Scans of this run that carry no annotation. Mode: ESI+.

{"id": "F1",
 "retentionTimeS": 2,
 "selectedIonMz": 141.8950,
 "msms": [[102.0134, 100], [103.9553, 41], [60.9863, 16], [100.9561, 15], [131.0430, 6], [128.0635, 5], [82.9413, 5]]}

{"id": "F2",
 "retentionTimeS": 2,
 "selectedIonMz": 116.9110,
 "msms": [[91.0579, 100], [102.0099, 56], [102.0174, 37], [60.9877, 18]]}

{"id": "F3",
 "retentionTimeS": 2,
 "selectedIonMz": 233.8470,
 "msms": [[194.9606, 100], [194.9485, 98], [193.9321, 78], [148.9927, 46], [232.0700, 39], [190.0093, 37], [212.9667, 36], [199.0962, 34], [150.9629, 34], [204.0090, 32], [146.9742, 30], [197.0371, 26], [172.0575, 25], [205.0930, 24], [201.1691, 24], [149.9872, 23], [176.9597, 23], [153.0453, 20], [161.0977, 20], [171.0641, 20], [193.9765, 20], [140.0015, 19], [175.9191, 19], [148.9838, 19], [134.8950, 18], [179.1034, 18], [122.9712, 17], [166.9582, 17]]}

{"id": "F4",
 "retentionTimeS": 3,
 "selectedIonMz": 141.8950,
 "msms": [[102.0122, 100], [100.9605, 13], [60.9869, 8], [118.0785, 7], [103.0129, 7], [125.0184, 7], [127.0578, 6], [114.0354, 6], [84.9588, 5], [120.0294, 5], [100.9545, 4], [99.9587, 3], [120.0214, 3], [60.9927, 3]]}

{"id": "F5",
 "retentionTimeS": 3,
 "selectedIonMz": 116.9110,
 "msms": [[102.0151, 100], [115.0519, 20], [60.9847, 10]]}

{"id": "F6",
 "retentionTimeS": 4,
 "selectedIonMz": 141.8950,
 "msms": [[102.0132, 100], [103.9532, 31], [120.0237, 12], [120.1019, 12], [126.0956, 7], [116.0521, 7], [127.0527, 5], [82.9349, 5]]}

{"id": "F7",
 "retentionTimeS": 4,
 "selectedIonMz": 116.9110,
 "msms": [[102.0120, 100], [79.0003, 16], [92.0506, 14], [90.0327, 13], [61.0120, 11]]}

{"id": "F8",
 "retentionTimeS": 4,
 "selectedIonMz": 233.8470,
 "msms": [[194.9588, 100], [166.9574, 36], [150.9633, 31], [194.9443, 30], [193.9306, 22], [146.9778, 17], [149.0313, 17], [215.0851, 16], [150.9714, 15], [175.9212, 14], [166.9671, 14], [192.9730, 13], [197.0448, 12], [189.0235, 12], [70.0707, 11], [106.9901, 11], [215.0169, 11], [187.0365, 11], [199.9859, 10], [136.9364, 9], [145.0136, 8], [99.0478, 8], [201.0367, 8], [130.9804, 7], [155.9533, 7], [140.0002, 7], [175.1360, 7], [173.1357, 7]]}

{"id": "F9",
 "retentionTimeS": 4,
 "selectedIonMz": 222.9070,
 "msms": [[97.9697, 100], [207.0333, 92], [141.9589, 48], [183.9406, 43], [204.9535, 41], [166.0576, 41], [137.9582, 29], [208.0349, 28], [124.8960, 25], [165.0507, 25], [143.0911, 24], [159.9712, 24], [100.9321, 22], [113.9676, 22], [143.0308, 20], [142.9077, 20], [183.0244, 18], [183.0581, 16], [182.9878, 15], [183.9167, 14], [138.9681, 14], [141.9497, 13], [179.0724, 13], [141.0152, 12], [140.9585, 12], [121.0623, 12], [139.9696, 11], [98.9649, 11]]}

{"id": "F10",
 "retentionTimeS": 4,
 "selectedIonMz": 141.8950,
 "msms": [[102.0122, 100], [60.9880, 28], [123.0445, 8], [100.9549, 7], [103.9505, 6], [130.0771, 6], [125.9600, 6], [103.9590, 5], [60.9794, 4], [127.0764, 3]]}

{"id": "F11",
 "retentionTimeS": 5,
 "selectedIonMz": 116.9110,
 "msms": [[60.9834, 100], [102.0159, 95], [61.0093, 68]]}

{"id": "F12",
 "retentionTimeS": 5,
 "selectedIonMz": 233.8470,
 "msms": [[194.9523, 100], [150.9637, 34], [166.9588, 33], [152.9016, 30], [192.9752, 30], [197.0388, 24], [195.9533, 17], [193.9735, 14], [196.9667, 14], [215.0475, 14], [147.9736, 13], [215.0829, 12], [176.9553, 11], [170.0949, 11], [143.0273, 11], [194.9874, 11], [198.0535, 11], [148.9877, 10], [138.9590, 10], [158.9623, 10], [190.0140, 10], [199.0203, 10], [169.0417, 10], [199.0362, 9], [199.0118, 9], [157.0445, 9], [179.0224, 9], [188.1098, 9]]}

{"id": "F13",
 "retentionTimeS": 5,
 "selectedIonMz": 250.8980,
 "msms": [[204.9519, 100], [222.9491, 39], [98.9829, 23], [187.0516, 23], [193.9067, 20], [211.0978, 20], [208.9423, 19], [211.0479, 16], [160.9604, 16], [209.0727, 15], [159.1149, 14], [161.9141, 12], [204.0145, 12], [208.0346, 12], [162.9071, 11], [194.0104, 11], [149.9793, 10], [178.9618, 10], [167.9177, 10], [189.1746, 10], [205.0239, 9], [195.0964, 9], [109.1001, 8], [166.9848, 8], [194.9527, 8], [131.0294, 8], [81.0676, 7], [133.9189, 7]]}

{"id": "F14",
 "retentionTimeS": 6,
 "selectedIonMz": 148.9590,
 "msms": [[130.0102, 100], [88.9801, 47], [78.9959, 27], [121.0314, 24], [105.0325, 15], [60.9877, 13], [121.0219, 9], [86.0173, 7], [94.0375, 5], [106.9910, 5], [134.0586, 5], [133.0167, 5], [68.0068, 4], [133.0000, 4], [73.0014, 4], [115.9924, 4], [106.0056, 4], [116.9784, 3], [131.0138, 3], [86.0118, 3], [93.0336, 3], [77.0339, 2]]}

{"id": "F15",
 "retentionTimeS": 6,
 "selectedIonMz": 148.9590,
 "msms": [[130.0073, 100], [121.0267, 46], [78.9978, 34], [102.0161, 21], [88.9836, 17], [93.0383, 14], [131.0085, 13], [86.0200, 10], [105.0327, 9], [66.0462, 8], [116.9865, 7], [116.0020, 5], [134.0056, 5], [88.9744, 4], [122.0306, 4], [97.0108, 4], [135.1078, 3], [60.9861, 3], [106.0114, 3], [77.0346, 3]]}

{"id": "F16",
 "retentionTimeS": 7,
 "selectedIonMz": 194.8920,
 "msms": [[116.9762, 100], [154.9506, 57], [155.0310, 57], [158.0039, 49], [106.9899, 48], [138.0641, 23], [153.0746, 22], [72.9892, 18], [113.9662, 17], [78.9948, 15], [177.0712, 15], [132.9734, 13], [176.9486, 12], [88.9799, 12], [141.0164, 12], [152.1100, 11], [156.9707, 11], [130.0079, 10], [143.0341, 10], [139.9900, 10], [155.9685, 10], [177.0219, 9], [141.0716, 9], [113.9415, 8], [132.9628, 8], [155.0803, 7], [152.9652, 7], [158.9846, 7]]}

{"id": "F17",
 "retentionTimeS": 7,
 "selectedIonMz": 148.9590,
 "msms": [[130.0081, 100], [88.9814, 92], [78.9974, 50], [65.0392, 37], [121.0280, 32], [86.0180, 19], [102.0126, 13], [130.0788, 11], [93.0331, 9], [132.0145, 9], [123.0387, 7], [105.0394, 6], [105.0765, 5], [134.0665, 5], [105.0305, 4], [135.0447, 4], [96.9563, 4], [110.9819, 4], [137.0877, 4], [133.0757, 4], [87.0225, 3], [131.0120, 3], [106.9936, 3], [65.0634, 3], [125.0635, 3], [77.0391, 3]]}

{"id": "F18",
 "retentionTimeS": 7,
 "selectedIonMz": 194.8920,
 "msms": [[116.9773, 100], [106.9860, 62], [158.0045, 61], [106.9944, 31], [176.0700, 25], [115.0312, 22], [173.0432, 18], [176.0213, 16], [159.0307, 14], [152.9993, 13], [179.0109, 13], [155.0343, 12], [114.0060, 11], [154.0175, 11], [161.0563, 10], [160.0026, 10], [72.9422, 9], [89.0641, 8], [155.0621, 8], [179.9853, 8], [115.9434, 7], [132.9627, 7], [78.9991, 7], [177.1274, 7], [82.9299, 6], [141.0516, 6], [87.9423, 6], [97.9643, 6]]}

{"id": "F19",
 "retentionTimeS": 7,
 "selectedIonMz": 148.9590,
 "msms": [[130.0089, 100], [86.0208, 46], [78.9990, 29], [121.0301, 24], [88.9830, 16], [65.0395, 8], [93.0358, 6], [79.0894, 6], [133.0474, 6], [116.9727, 5], [121.0555, 5], [135.0781, 5], [89.9847, 4], [102.0089, 4], [121.0726, 4], [131.0130, 4], [120.9897, 3], [74.0096, 3], [97.0120, 2]]}

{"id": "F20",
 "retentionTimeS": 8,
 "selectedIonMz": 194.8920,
 "msms": [[116.9773, 100], [106.9897, 48], [158.0027, 23], [176.9588, 23], [120.0812, 22], [106.0773, 19], [150.9600, 17], [97.9670, 13], [176.1499, 11], [113.0199, 11], [88.9867, 10], [114.0212, 10], [114.9475, 10], [181.1273, 9], [70.9613, 9], [113.9653, 9], [120.9476, 9], [138.9652, 8], [135.9994, 7], [148.0604, 7], [160.9838, 7], [106.9980, 7], [153.0886, 7], [92.9792, 7], [53.9416, 6], [72.9863, 6], [155.0300, 6], [176.9103, 6]]}

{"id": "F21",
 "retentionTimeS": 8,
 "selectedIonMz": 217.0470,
 "msms": [[201.0473, 100], [183.0238, 67], [158.9028, 53], [204.9136, 51], [184.0188, 45], [165.0535, 44], [189.2316, 44], [142.9018, 44], [177.0046, 40], [105.0706, 39], [204.8470, 37], [203.0415, 33], [132.9853, 32], [175.0188, 32], [178.9226, 32], [87.8766, 31], [125.0393, 31], [129.9781, 31], [155.0086, 30], [199.0227, 30]]}

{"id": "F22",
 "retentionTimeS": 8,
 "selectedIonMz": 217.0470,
 "msms": [[93.0715, 100], [105.0653, 76], [201.0515, 44], [183.9343, 44], [157.0009, 41], [203.0463, 38], [142.9127, 37], [199.0861, 29], [201.1344, 28], [133.9271, 27], [174.9681, 25], [175.0857, 24], [195.9940, 23], [133.0487, 22], [140.1484, 21], [178.9629, 21], [214.8341, 20], [141.0116, 20], [153.9171, 20], [150.9931, 19], [198.0380, 19], [201.0665, 17], [202.0237, 16], [165.9148, 16], [125.0243, 15], [151.9348, 15], [179.1061, 15], [189.1327, 15]]}

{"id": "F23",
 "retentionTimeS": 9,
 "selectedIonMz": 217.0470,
 "msms": [[201.0366, 100], [199.0138, 99], [183.9346, 88], [156.0271, 81], [184.0197, 75], [136.9292, 61], [165.0588, 54], [128.9772, 53], [143.0295, 53], [156.9798, 51], [133.1058, 50], [178.9159, 49], [111.0476, 47], [155.0811, 47], [201.0672, 47], [131.0068, 42], [201.0499, 40], [143.0844, 38], [175.0129, 36], [203.0493, 36], [142.9120, 35], [132.9857, 33], [184.0354, 31], [156.9607, 29], [148.0020, 28], [92.9026, 26], [183.0211, 26], [160.9774, 25]]}

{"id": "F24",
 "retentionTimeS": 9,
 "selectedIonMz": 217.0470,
 "msms": [[183.9358, 100], [159.0198, 54], [201.0649, 49], [109.9446, 41], [124.8960, 41], [133.9308, 37], [145.0359, 35], [141.0130, 32], [155.0695, 31], [160.9192, 30], [179.9803, 28], [180.0101, 28], [183.9241, 27], [57.0724, 27], [155.0217, 26], [142.9011, 24], [149.0978, 23], [121.0994, 20], [149.0020, 19], [178.0132, 19], [112.9669, 17], [200.0237, 17], [81.9522, 16], [131.0338, 16], [136.1103, 16], [177.0512, 16], [161.0965, 15], [183.0192, 15]]}

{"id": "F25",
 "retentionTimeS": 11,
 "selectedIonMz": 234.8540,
 "msms": [[194.9544, 100], [192.9791, 75], [150.9660, 63], [149.0036, 51], [102.0099, 44], [179.1057, 34], [176.9893, 33], [193.9278, 33], [197.0057, 31], [138.9605, 29], [195.9297, 29], [152.9036, 20], [100.9893, 19], [176.9385, 18], [147.0254, 18], [180.1176, 16], [97.9684, 15], [166.9537, 15], [176.9615, 15], [217.0547, 14], [130.9507, 14], [146.9754, 14], [167.0903, 14], [206.0963, 14], [98.0358, 13], [195.9521, 12], [150.9831, 12], [151.9648, 12]]}

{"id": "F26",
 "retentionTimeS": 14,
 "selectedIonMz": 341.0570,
 "msms": [[260.8671, 100], [201.0527, 98], [246.8695, 86], [67.9914, 76], [81.0670, 60], [283.1447, 46], [94.9769, 45], [115.1326, 43], [226.9600, 43], [120.8726, 39], [179.0863, 36], [188.0124, 35], [233.9070, 34], [246.7880, 33], [170.9260, 32], [154.0197, 31], [316.2681, 31], [51.0710, 31], [119.0872, 31], [177.8974, 31], [66.9167, 28], [90.0729, 28], [214.8813, 28], [301.7950, 28]]}

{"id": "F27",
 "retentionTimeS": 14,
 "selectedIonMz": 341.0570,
 "msms": [[301.1283, 100], [204.9548, 52], [274.9778, 50], [284.9980, 50], [301.1442, 41], [258.9326, 37], [295.0941, 36], [247.8773, 35], [289.0734, 33], [231.0760, 32], [258.8919, 31], [277.9577, 29], [282.3395, 29], [251.8798, 29], [280.9554, 28], [114.0616, 27], [243.8869, 27], [256.9326, 27], [283.0175, 27], [265.8785, 26], [264.0638, 26], [131.9794, 25], [170.0006, 25], [203.9263, 24], [305.0640, 24], [211.0833, 23], [230.2540, 23], [254.0834, 23]]}

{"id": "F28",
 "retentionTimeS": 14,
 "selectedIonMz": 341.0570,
 "msms": [[141.9658, 100], [79.0558, 93], [140.9918, 93], [209.8622, 67], [302.0554, 62], [257.8533, 59], [170.8636, 59], [242.8632, 48], [263.0415, 43], [269.8650, 41], [304.8786, 41], [321.9310, 41], [326.9802, 40], [229.0452, 40], [264.9195, 38], [327.1628, 37], [312.0254, 36], [98.9501, 35], [250.9063, 34], [327.1014, 34], [130.9844, 33], [202.0644, 33], [260.8724, 33], [284.0568, 33], [205.9013, 31], [252.9192, 31], [239.1298, 28], [256.0728, 28]]}

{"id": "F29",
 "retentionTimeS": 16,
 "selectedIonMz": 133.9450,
 "msms": [[96.9626, 100], [86.0196, 54], [128.9499, 41], [116.0506, 27], [118.0335, 25], [94.0291, 22], [92.9642, 19], [122.9726, 18], [58.0637, 16]]}

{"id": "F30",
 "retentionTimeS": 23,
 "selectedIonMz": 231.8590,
 "msms": [[174.9662, 100], [139.0236, 51], [156.9523, 41], [149.0137, 28], [215.0345, 27], [176.9579, 27], [192.9745, 27], [175.9708, 27], [146.9753, 23], [185.0814, 22], [118.9699, 22], [213.0653, 19], [214.0370, 19], [189.9326, 18], [197.0287, 18], [112.0257, 16], [167.0612, 16], [140.9987, 16], [105.0173, 14], [195.0553, 13], [151.0923, 13], [169.0553, 12], [191.0567, 12], [190.0593, 12], [126.9153, 12], [190.9500, 12], [145.9587, 12], [150.0073, 12]]}

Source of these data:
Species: Lecanicillium psalliotae
Instrument: Xevo TQ MS
Study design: Pure cultures of the hyperparasitic fungus Lecanicillium psalliotae were grown on different solid substrates (oats, brown rice, white rice, coffee) to compare their metabolite profiles. Runs include blanks and a pooled QC.
Medium: oats
Strain: H35
Project: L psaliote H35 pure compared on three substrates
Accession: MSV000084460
